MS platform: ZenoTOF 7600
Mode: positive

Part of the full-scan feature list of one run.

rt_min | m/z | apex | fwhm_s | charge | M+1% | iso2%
9.94 | 505.106 | 2.6e2 | 1 | - | - | -
9.94 | 865.190 | 1.7e2 | 1 | - | - | -
9.95 | 803.536 | 2.8e2 | 1 | - | - | -
9.97 | 522.137 | 1.7e2 | 2 | - | - | -
9.97 | 667.177 | 3.2e2 | 2 | - | - | -
9.99 | 504.108 | 1.7e2 | 1 | - | - | -
10.01 | 741.196 | 2.4e2 | 2 | - | - | -
10.01 | 803.605 | 2.1e2 | 1 | - | - | -
10.05 | 835.096 | 1.8e2 | 1 | - | - | -
10.06 | 815.215 | 1.9e2 | 1 | - | - | -
10.07 | 750.033 | 2.0e2 | 1 | - | - | -
10.11 | 831.104 | 1.8e2 | 1 | - | - | -
10.14 | 830.902 | 2.0e2 | 4 | - | - | -
10.14 | 830.701 | 2.7e2 | 1 | - | - | -
10.17 | 703.220 | 2.0e2 | 1 | - | - | -
10.18 | 505.105 | 2.3e2 | 1 | - | - | -
10.19 | 669.174 | 3.7e2 | 1 | - | - | -
10.21 | 669.177 | 2.4e2 | 1 | - | - | -
10.22 | 741.198 | 2.8e2 | 1 | 1 | 50 | -
10.22 | 610.188 | 2.5e2 | 1 | - | - | -
10.23 | 750.034 | 1.9e2 | 1 | - | - | -
10.24 | 667.177 | 4.0e2 | 1 | - | - | -
10.25 | 661.851 | 1.8e2 | 1 | - | - | -
10.25 | 741.196 | 1.8e2 | 1 | - | - | -
10.26 | 661.770 | 2.9e2 | 1 | - | - | -
10.26 | 505.103 | 1.7e2 | 3 | - | - | -
10.29 | 661.973 | 2.2e2 | 0 | - | - | -
10.31 | 741.196 | 2.2e2 | 1 | - | - | -
10.31 | 661.851 | 2.4e2 | 1 | - | - | -
10.31 | 661.968 | 1.8e2 | 1 | - | - | -
10.32 | 703.094 | 4.6e2 | 1 | - | - | -
10.33 | 750.033 | 2.4e2 | 1 | - | - | -
10.45 | 594.159 | 4.1e2 | 2 | - | - | -
10.46 | 703.220 | 3.1e2 | 1 | - | - | -
10.46 | 750.099 | 1.8e2 | 1 | - | - | -
10.47 | 742.198 | 1.8e2 | 1 | - | - | -
10.55 | 802.165 | 1.7e2 | 2 | 1 | 56 | -
10.58 | 525.292 | 2.4e2 | 1 | - | - | -
10.60 | 505.101 | 1.7e2 | 6 | - | - | -
10.61 | 750.101 | 3.2e2 | 1 | - | - | -
10.63 | 610.184 | 1.7e2 | 1 | - | - | -
10.71 | 668.178 | 2.2e2 | 1 | - | - | -
10.74 | 849.820 | 2.8e2 | 1 | - | - | -
10.74 | 789.262 | 2.4e2 | 1 | - | - | -
10.74 | 1104.271 | 2.7e2 | 1 | - | - | -
10.75 | 789.046 | 3.6e2 | 1 | - | - | -
10.76 | 1004.332 | 2.3e2 | 1 | - | - | -
10.76 | 1226.848 | 1.9e2 | 1 | - | - | -
10.78 | 505.104 | 1.7e2 | 3 | 1 | 35 | -
10.78 | 1104.168 | 2.7e2 | 1 | - | - | -
10.79 | 736.912 | 1.7e2 | 1 | - | - | -
10.79 | 850.129 | 1.7e2 | 1 | - | - | -
10.80 | 803.534 | 1.9e2 | 1 | - | - | -
10.80 | 1104.567 | 4.5e2 | 1 | - | - | -
10.80 | 1104.766 | 1.9e2 | 2 | - | - | -
10.80 | 920.473 | 5.6e2 | 5 | - | - | -
10.81 | 849.821 | 8.0e2 | 3 | - | - | -
10.81 | 850.053 | 4.2e2 | 1 | - | - | -
10.81 | 920.389 | 3.8e2 | 2 | - | - | -
10.81 | 850.129 | 2.4e2 | 1 | - | - | -
10.81 | 690.606 | 1.8e2 | 1 | - | - | -
10.82 | 1004.516 | 3.2e2 | 1 | - | - | -
10.82 | 736.512 | 3.0e2 | 1 | - | - | -
10.82 | 736.779 | 2.1e2 | 2 | - | - | -
10.82 | 1104.868 | 2.9e2 | 1 | - | - | -
10.82 | 742.199 | 2.0e2 | 1 | - | - | -
10.82 | 736.714 | 3.0e2 | 2 | - | - | -
10.82 | 788.119 | 1.7e2 | 1 | - | - | -
10.83 | 1227.296 | 3.8e2 | 4 | - | - | -
10.83 | 1226.738 | 2.6e2 | 1 | 3 | 221 | -
10.83 | 690.670 | 2.5e2 | 1 | - | - | -
10.83 | 1380.582 | 1.7e2 | 1 | - | - | -
10.83 | 920.724 | 6.8e2 | 1 | - | - | -
10.83 | 789.336 | 4.0e2 | 2 | - | - | -
10.83 | 849.513 | 1.9e2 | 1 | - | - | -
10.83 | 789.265 | 7.0e2 | 3 | - | - | -
10.83 | 1104.566 | 5.4e2 | 4 | - | - | -
10.83 | 736.646 | 4.5e2 | 1 | - | - | -
10.83 | 788.905 | 2.9e2 | 1 | 2 | 83 | -
10.84 | 789.119 | 8.2e2 | 1 | - | - | -
10.84 | 849.667 | 6.2e2 | 1 | - | - | -
10.84 | 1104.266 | 3.1e2 | 1 | - | - | -
10.84 | 920.306 | 3.1e2 | 3 | - | - | -
10.84 | 1004.523 | 2.9e2 | 1 | - | - | -
10.84 | 1227.515 | 2.1e2 | 1 | - | - | -
10.84 | 920.557 | 6.2e2 | 3 | - | - | -
10.84 | 1227.185 | 5.1e2 | 2 | - | - | -
10.84 | 1226.962 | 4.1e2 | 5 | - | - | -
10.84 | 736.578 | 3.4e2 | 2 | - | - | -
10.85 | 849.899 | 6.9e2 | 5 | - | - | -
10.85 | 920.640 | 5.5e2 | 5 | - | - | -
10.85 | 1004.152 | 4.7e2 | 5 | - | - | -
10.85 | 849.591 | 2.6e2 | 3 | - | - | -
10.85 | 1003.969 | 4.5e2 | 1 | - | - | -
10.85 | 789.049 | 4.3e2 | 4 | - | - | -
10.85 | 849.745 | 7.6e2 | 5 | - | - | -
10.85 | 1104.366 | 4.1e2 | 1 | - | - | -
10.85 | 1004.061 | 3.8e2 | 1 | - | - | -
10.85 | 736.448 | 3.1e2 | 1 | - | - | -
10.85 | 1003.881 | 1.9e2 | 1 | - | - | -
10.85 | 789.193 | 6.5e2 | 3 | - | - | -
10.85 | 1104.467 | 5.0e2 | 2 | - | - | -
10.85 | 1003.788 | 1.8e2 | 1 | - | - | -
10.86 | 849.976 | 5.6e2 | 1 | - | - | -
10.86 | 920.807 | 4.0e2 | 1 | - | - | -
10.86 | 789.478 | 1.7e2 | 1 | - | - | -
10.86 | 1104.166 | 2.6e2 | 1 | - | - | -
10.86 | 1380.333 | 3.1e2 | 4 | - | - | -
10.86 | 850.131 | 2.5e2 | 1 | - | - | -
10.87 | 1104.667 | 3.8e2 | 1 | - | - | -
10.87 | 1380.207 | 2.5e2 | 3 | - | - | -
10.87 | 1380.081 | 2.3e2 | 1 | - | - | -
10.87 | 1226.851 | 4.7e2 | 1 | - | - | -
10.87 | 1004.334 | 3.5e2 | 1 | - | - | -
10.87 | 788.976 | 3.3e2 | 1 | - | - | -
10.87 | 1004.425 | 2.9e2 | 1 | - | - | -
10.87 | 849.592 | 2.3e2 | 1 | - | - | -
10.87 | 1227.408 | 2.1e2 | 3 | - | - | -
10.87 | 1104.766 | 2.0e2 | 4 | - | - | -
10.87 | 690.603 | 2.2e2 | 1 | - | - | -
10.87 | 850.208 | 2.1e2 | 1 | - | - | -
10.89 | 1380.460 | 2.7e2 | 1 | - | - | -
10.89 | 736.645 | 2.2e2 | 1 | - | - | -
10.89 | 1004.243 | 4.3e2 | 1 | - | - | -
10.90 | 1004.424 | 1.9e2 | 1 | - | - | -
10.90 | 849.591 | 1.8e2 | 1 | - | - | -
10.91 | 789.048 | 5.1e2 | 1 | - | - | -
10.91 | 920.390 | 2.6e2 | 1 | - | - | -
10.91 | 736.713 | 2.8e2 | 1 | - | - | -
10.92 | 849.977 | 4.1e2 | 1 | - | - | -
10.92 | 1003.875 | 2.4e2 | 1 | - | - | -
10.92 | 736.581 | 1.8e2 | 1 | - | - | -
10.93 | 920.890 | 1.7e2 | 1 | - | - | -
10.94 | 741.197 | 3.1e2 | 1 | - | - | -
10.95 | 1104.472 | 3.3e2 | 1 | - | - | -
10.95 | 667.179 | 4.3e2 | 1 | - | - | -
10.96 | 850.052 | 2.1e2 | 1 | - | - | -
10.97 | 789.191 | 1.7e2 | 1 | - | - | -
10.98 | 505.101 | 1.8e2 | 9 | - | - | -
11.05 | 741.197 | 1.7e2 | 1 | - | - | -
11.09 | 668.177 | 2.7e2 | 2 | - | - | -
11.15 | 817.215 | 1.8e2 | 0 | - | - | -
11.16 | 505.101 | 1.7e2 | 6 | - | - | -
11.18 | 500.379 | 1.7e2 | 1 | - | - | -
11.21 | 505.335 | 1.9e2 | 2 | - | - | -
11.23 | 742.197 | 2.0e2 | 1 | - | - | -
11.27 | 741.194 | 2.6e2 | 1 | - | - | -
11.29 | 668.176 | 2.0e2 | 2 | - | - | -
11.30 | 521.138 | 4.4e2 | 11 | - | - | -
11.32 | 669.175 | 2.1e2 | 1 | - | - | -
11.36 | 741.196 | 3.0e2 | 1 | - | - | -
11.37 | 742.195 | 1.9e2 | 3 | - | - | -
11.37 | 668.178 | 2.2e2 | 6 | - | - | -
11.37 | 727.147 | 2.1e2 | 1 | - | - | -
11.41 | 579.293 | 1.8e2 | 1 | - | - | -
11.50 | 741.197 | 2.4e2 | 1 | - | - | -
11.56 | 505.094 | 2.3e2 | 1 | - | - | -
11.65 | 741.195 | 1.9e2 | 2 | - | - | -
11.71 | 522.138 | 2.0e2 | 3 | - | - | -
11.74 | 801.163 | 1.7e2 | 2 | - | - | -
11.75 | 505.100 | 1.8e2 | 17 | - | - | -
11.77 | 741.197 | 2.2e2 | 1 | - | - | -
11.80 | 667.177 | 3.5e2 | 1 | - | - | -
11.83 | 727.146 | 2.2e2 | 1 | - | - | -
11.94 | 505.100 | 2.0e2 | 6 | - | - | -
11.95 | 668.178 | 2.3e2 | 1 | - | - | -
11.96 | 512.389 | 1.9e2 | 1 | - | - | -
11.97 | 743.198 | 2.2e2 | 1 | - | - | -
12.03 | 511.385 | 8.3e2 | 7 | 1 | 30 | -
12.04 | 528.411 | 8.1e2 | 7 | - | - | -
12.05 | 533.367 | 6.0e2 | 8 | 1 | 34 | -
12.06 | 529.415 | 3.0e2 | 6 | 1 | 21 | -
12.07 | 668.178 | 2.1e2 | 3 | - | - | -
12.07 | 505.105 | 1.7e2 | 2 | - | - | -
12.07 | 504.109 | 1.9e2 | 1 | - | - | -
12.28 | 555.411 | 7.1e2 | 8 | - | - | -
12.29 | 572.438 | 7.6e2 | 8 | - | - | -
12.29 | 577.393 | 6.5e2 | 7 | - | - | -
12.30 | 578.397 | 2.5e2 | 5 | - | - | -
12.33 | 556.415 | 2.4e2 | 4 | 1 | 34 | -
12.34 | 573.441 | 2.9e2 | 7 | - | - | -
12.34 | 668.179 | 2.3e2 | 1 | - | - | -
12.34 | 801.164 | 1.9e2 | 1 | 1 | 54 | -
12.34 | 577.126 | 1.9e2 | 1 | - | - | -
12.34 | 741.196 | 1.8e2 | 1 | - | - | -
12.42 | 505.102 | 1.8e2 | 12 | - | - | -
12.44 | 741.194 | 3.4e2 | 1 | - | - | -
12.48 | 1245.351 | 5.4e2 | 5 | - | - | -
12.48 | 1244.596 | 1.7e2 | 1 | - | - | -
12.49 | 1245.601 | 3.9e2 | 5 | - | - | -
12.49 | 1245.852 | 3.3e2 | 6 | - | - | -
12.50 | 1245.101 | 5.4e2 | 4 | 1 | 26 | -
12.51 | 1244.850 | 4.8e2 | 4 | - | - | -
12.53 | 618.469 | 2.2e2 | 5 | - | - | -
12.54 | 637.394 | 1.8e2 | 5 | - | - | -
12.55 | 600.440 | 7.7e2 | 7 | - | - | -
12.56 | 623.425 | 1.7e2 | 4 | - | - | -
12.56 | 601.443 | 1.7e2 | 7 | 1 | 26 | -
12.56 | 617.467 | 8.8e2 | 7 | - | - | -
12.58 | 621.419 | 1.7e3 | 8 | 1 | 40 | -
12.69 | 741.196 | 2.1e2 | 2 | 1 | 57 | 62
12.69 | 667.177 | 2.9e2 | 4 | - | - | -
12.76 | 661.494 | 2.1e2 | 6 | - | - | -
12.77 | 505.102 | 2.2e2 | 5 | - | - | -
12.77 | 742.198 | 2.0e2 | 2 | - | - | -
12.79 | 665.445 | 3.5e2 | 7 | - | - | -
12.79 | 660.490 | 4.3e2 | 7 | - | - | -
12.81 | 643.464 | 5.4e2 | 6 | 1 | 48 | -
12.84 | 611.189 | 2.0e2 | 1 | - | - | -
12.85 | 666.448 | 1.7e2 | 1 | - | - | -
12.91 | 537.341 | 5.0e2 | 8 | - | - | -
12.92 | 515.359 | 4.7e2 | 7 | - | - | -
12.93 | 532.385 | 4.9e2 | 7 | 1 | 41 | -
12.95 | 516.361 | 1.7e2 | 4 | - | - | -
12.95 | 801.163 | 1.9e2 | 1 | - | - | -
12.96 | 611.192 | 1.7e2 | 3 | - | - | -
13.01 | 669.175 | 1.7e2 | 3 | - | - | -
13.02 | 742.196 | 1.9e2 | 1 | - | - | -
13.04 | 741.199 | 3.0e2 | 1 | - | - | -
13.05 | 743.198 | 4.7e2 | 1 | 1 | 16 | -
13.07 | 621.420 | 2.8e2 | 1 | - | - | -
13.11 | 532.385 | 2.5e2 | 1 | - | - | -
13.12 | 616.464 | 2.1e2 | 2 | - | - | -
13.12 | 576.411 | 3.2e2 | 6 | - | - | -
13.16 | 577.412 | 1.7e2 | 3 | - | - | -
13.17 | 1295.614 | 1.7e2 | 4 | - | - | -
13.18 | 559.384 | 2.3e2 | 6 | - | - | -
13.18 | 581.366 | 2.3e2 | 5 | - | - | -
13.18 | 1295.864 | 1.7e2 | 2 | - | - | -
13.21 | 1295.361 | 1.7e2 | 1 | - | - | -
13.23 | 815.218 | 1.8e2 | 2 | 1 | 47 | -
13.28 | 668.179 | 2.1e2 | 3 | - | - | -
13.28 | 816.213 | 2.1e2 | 1 | - | - | -
13.28 | 742.196 | 2.1e2 | 2 | 1 | 59 | -
13.32 | 741.195 | 2.5e2 | 1 | - | - | -
13.36 | 596.159 | 1.8e2 | 1 | - | - | -
13.39 | 621.424 | 1.7e2 | 7 | - | - | -
13.40 | 620.438 | 2.0e2 | 5 | - | - | -
13.40 | 625.392 | 1.9e2 | 4 | - | - | -
13.42 | 603.411 | 1.9e2 | 3 | - | - | -
13.44 | 522.138 | 2.0e2 | 1 | - | - | -
13.47 | 669.175 | 2.0e2 | 3 | - | - | -
13.47 | 503.355 | 1.8e2 | 6 | - | - | -
13.48 | 741.196 | 1.9e2 | 2 | - | - | -
13.49 | 596.158 | 2.5e2 | 1 | - | - | -
13.56 | 741.199 | 3.5e2 | 1 | - | - | -
13.58 | 621.420 | 2.0e2 | 1 | - | - | -
13.62 | 670.180 | 2.1e2 | 1 | - | - | -
13.67 | 621.417 | 2.0e2 | 1 | - | - | -
13.67 | 741.196 | 2.2e2 | 2 | 1 | 66 | -
13.71 | 610.190 | 2.9e2 | 1 | - | - | -
13.74 | 599.440 | 2.9e2 | 1 | - | - | -
13.75 | 1432.976 | 1.8e2 | 1 | - | - | -
13.77 | 802.164 | 2.4e2 | 1 | - | - | -
13.78 | 742.197 | 2.1e2 | 1 | - | - | -
13.81 | 505.102 | 1.8e2 | 5 | - | - | -
13.81 | 668.178 | 2.1e2 | 7 | - | - | -
13.83 | 669.176 | 2.1e2 | 1 | - | - | -
13.83 | 741.196 | 1.8e2 | 7 | - | - | -
13.87 | 697.035 | 1.9e2 | 1 | - | - | -
13.98 | 505.097 | 1.7e2 | 2 | - | - | -
14.03 | 587.039 | 1.7e2 | 1 | - | - | -
14.16 | 669.177 | 1.8e2 | 2 | - | - | -
14.18 | 611.189 | 1.7e2 | 1 | - | - | -
14.19 | 595.157 | 2.8e2 | 3 | - | - | -
14.19 | 727.140 | 1.9e2 | 1 | - | - | -
14.21 | 741.196 | 2.0e2 | 1 | - | - | -
14.23 | 536.167 | 1.7e2 | 1 | - | - | -
14.33 | 741.195 | 2.1e2 | 1 | - | - | -
14.33 | 668.178 | 2.4e2 | 2 | - | - | -
14.33 | 667.177 | 2.8e2 | 3 | - | - | -
14.37 | 503.303 | 2.2e2 | 1 | - | - | -
14.44 | 669.176 | 1.7e2 | 1 | - | - | -
14.47 | 529.374 | 2.3e2 | 11 | - | - | -
14.48 | 502.374 | 3.6e2 | 4 | - | - | -
14.48 | 508.332 | 2.1e2 | 3 | - | - | -
14.50 | 507.330 | 4.1e2 | 10 | - | - | -
14.50 | 551.356 | 3.0e2 | 8 | - | - | -
14.51 | 513.420 | 2.0e2 | 7 | - | - | -
14.51 | 741.195 | 2.1e2 | 2 | - | - | -
14.52 | 505.101 | 2.2e2 | 2 | - | - | -
14.52 | 577.131 | 2.0e2 | 3 | - | - | -
14.52 | 512.416 | 7.0e2 | 8 | - | - | -
14.52 | 546.401 | 3.1e2 | 6 | - | - | -
14.53 | 517.369 | 6.3e2 | 9 | 1 | 28 | -
14.57 | 522.312 | 2.7e2 | 9 | - | - | -
14.57 | 516.354 | 6.4e2 | 12 | - | - | -
14.58 | 667.178 | 3.2e2 | 4 | - | - | -
14.59 | 668.178 | 2.2e2 | 4 | - | - | -
14.60 | 521.310 | 7.1e2 | 10 | - | - | -
14.65 | 741.198 | 1.8e2 | 1 | - | - | -
14.69 | 556.443 | 6.5e2 | 7 | - | - | -
14.71 | 801.164 | 1.8e2 | 1 | - | - | -
14.71 | 504.110 | 2.8e2 | 1 | - | - | -
14.71 | 557.446 | 2.1e2 | 3 | - | - | -
14.72 | 539.416 | 3.8e2 | 9 | - | - | -
14.73 | 562.397 | 2.3e2 | 6 | - | - | -
14.76 | 560.380 | 1.1e3 | 12 | - | - | -
14.76 | 543.353 | 4.4e2 | 10 | - | - | -
14.76 | 561.391 | 7.6e2 | 12 | - | - | -
14.77 | 565.336 | 9.9e2 | 10 | - | - | -
14.77 | 515.358 | 3.4e2 | 8 | - | - | -
14.77 | 544.357 | 2.0e2 | 6 | - | - | -
14.78 | 566.339 | 3.0e2 | 6 | - | - | -
14.79 | 741.196 | 1.8e2 | 3 | - | - | -
14.82 | 512.416 | 2.3e2 | 1 | - | - | -
14.88 | 611.195 | 1.9e2 | 1 | - | - | -
14.91 | 601.472 | 2.1e2 | 8 | - | - | -
14.93 | 583.443 | 4.3e2 | 9 | - | - | -
14.94 | 609.362 | 8.5e2 | 10 | 1 | 39 | -
14.94 | 584.445 | 2.2e2 | 4 | - | - | -
14.94 | 587.380 | 7.7e2 | 10 | - | - | -
14.94 | 600.469 | 6.5e2 | 10 | - | - | -
14.94 | 559.384 | 2.9e2 | 6 | - | - | -
14.95 | 604.406 | 1.6e3 | 11 | 1 | 59 | -
14.95 | 507.331 | 2.6e2 | 1 | 1 | 15 | -
14.97 | 669.176 | 2.6e2 | 2 | - | - | -
14.98 | 741.195 | 2.0e2 | 2 | - | - | -
14.99 | 588.383 | 3.3e2 | 7 | - | - | -
15.02 | 505.101 | 1.7e2 | 5 | - | - | -
15.04 | 801.083 | 2.2e2 | 1 | - | - | -
15.06 | 741.195 | 2.5e2 | 1 | - | - | -
15.07 | 668.179 | 1.9e2 | 2 | - | - | -
15.07 | 650.445 | 3.4e2 | 8 | - | - | -
15.08 | 603.411 | 1.7e2 | 6 | - | - | -
15.08 | 644.495 | 5.8e2 | 8 | - | - | -
15.08 | 628.472 | 2.0e2 | 4 | - | - | -
15.10 | 627.468 | 4.4e2 | 8 | - | - | -
15.11 | 525.288 | 1.7e2 | 2 | - | - | -
15.12 | 631.406 | 9.6e2 | 10 | - | - | -
15.12 | 653.388 | 8.9e2 | 10 | - | - | -
15.12 | 648.433 | 1.8e3 | 10 | 1 | 55 | -
15.13 | 632.409 | 4.5e2 | 9 | - | - | -
15.13 | 654.392 | 3.6e2 | 8 | - | - | -
15.13 | 669.176 | 1.8e2 | 2 | - | - | -
15.15 | 645.498 | 2.4e2 | 6 | - | - | -
15.15 | 825.058 | 1.7e2 | 1 | - | - | -
15.19 | 741.198 | 1.8e2 | 1 | - | - | -
15.23 | 689.525 | 2.2e2 | 5 | - | - | -
15.24 | 675.433 | 1.2e3 | 11 | - | - | -
15.24 | 698.418 | 4.9e2 | 7 | - | - | -
15.25 | 692.459 | 1.9e3 | 9 | 1 | 57 | 21
15.26 | 588.382 | 1.9e2 | 1 | - | - | -
15.27 | 676.436 | 5.2e2 | 8 | 1 | 30 | -
15.27 | 688.521 | 5.4e2 | 8 | - | - | -
15.27 | 522.138 | 2.0e2 | 2 | - | - | -
15.27 | 727.146 | 2.0e2 | 1 | - | - | -
15.28 | 697.414 | 1.1e3 | 9 | - | - | -
15.29 | 671.495 | 4.1e2 | 7 | - | - | -
15.34 | 522.138 | 2.1e2 | 2 | - | - | -
15.38 | 741.441 | 8.5e2 | 10 | - | - | -
15.38 | 736.485 | 1.6e3 | 10 | - | - | -
15.38 | 521.310 | 2.3e2 | 1 | - | - | -
15.39 | 907.045 | 1.7e2 | 1 | - | - | -
15.40 | 719.459 | 1.1e3 | 9 | - | - | -
15.40 | 732.548 | 3.5e2 | 7 | - | - | -
15.41 | 737.491 | 9.6e2 | 7 | - | - | -
15.42 | 720.462 | 5.3e2 | 8 | 1 | 31 | -
15.42 | 738.495 | 2.9e2 | 9 | - | - | -
15.44 | 669.174 | 2.0e2 | 1 | - | - | -
15.44 | 742.444 | 4.7e2 | 8 | - | - | -
15.45 | 742.197 | 2.3e2 | 1 | - | - | -
15.46 | 715.521 | 2.6e2 | 5 | - | - | -
15.47 | 505.095 | 1.7e2 | 2 | - | - | -
15.51 | 780.512 | 1.1e3 | 10 | - | - | -
15.52 | 763.485 | 8.9e2 | 10 | 1 | 50 | -
15.52 | 781.516 | 6.6e2 | 9 | - | - | -
15.52 | 527.306 | 2.8e2 | 1 | - | - | -
15.53 | 786.470 | 3.0e2 | 9 | - | - | -
15.54 | 782.521 | 1.9e2 | 8 | - | - | -
15.54 | 505.102 | 1.8e2 | 10 | - | - | -
15.56 | 785.467 | 8.2e2 | 9 | - | - | -
15.58 | 776.575 | 2.1e2 | 3 | - | - | -
15.59 | 733.033 | 1.7e2 | 2 | - | - | -
15.62 | 504.109 | 1.9e2 | 1 | - | - | -
15.62 | 741.198 | 2.1e2 | 1 | 1 | 47 | -
15.64 | 694.471 | 2.5e2 | 1 | - | - | -
15.65 | 829.493 | 4.8e2 | 8 | - | - | -
15.65 | 808.515 | 3.4e2 | 7 | - | - | -
15.66 | 824.538 | 8.0e2 | 9 | - | - | -
15.69 | 830.497 | 2.8e2 | 6 | - | - | -
15.69 | 786.471 | 2.7e2 | 1 | - | - | -
15.69 | 807.512 | 5.5e2 | 9 | - | - | -
15.69 | 825.542 | 4.5e2 | 8 | - | - | -
15.72 | 543.356 | 1.8e2 | 1 | - | - | -
15.75 | 667.177 | 4.0e2 | 3 | - | - | -
15.77 | 873.519 | 2.7e2 | 6 | - | - | -
15.79 | 851.538 | 3.5e2 | 5 | - | - | -
15.79 | 874.524 | 1.8e2 | 1 | - | - | -
15.79 | 587.380 | 1.8e2 | 3 | - | - | -
15.80 | 868.565 | 7.3e2 | 5 | - | - | -
15.80 | 869.568 | 2.5e2 | 4 | 1 | 45 | -
15.82 | 517.368 | 2.8e2 | 1 | - | - | -
15.82 | 852.541 | 1.7e2 | 7 | - | - | -
15.82 | 741.195 | 2.0e2 | 2 | - | - | -
15.88 | 912.590 | 2.7e2 | 3 | - | - | -
15.88 | 741.196 | 1.9e2 | 1 | - | - | -
15.91 | 501.377 | 2.0e2 | 12 | - | - | -
15.91 | 509.406 | 9.1e2 | 10 | - | - | -
15.91 | 808.515 | 2.1e2 | 1 | - | - | -
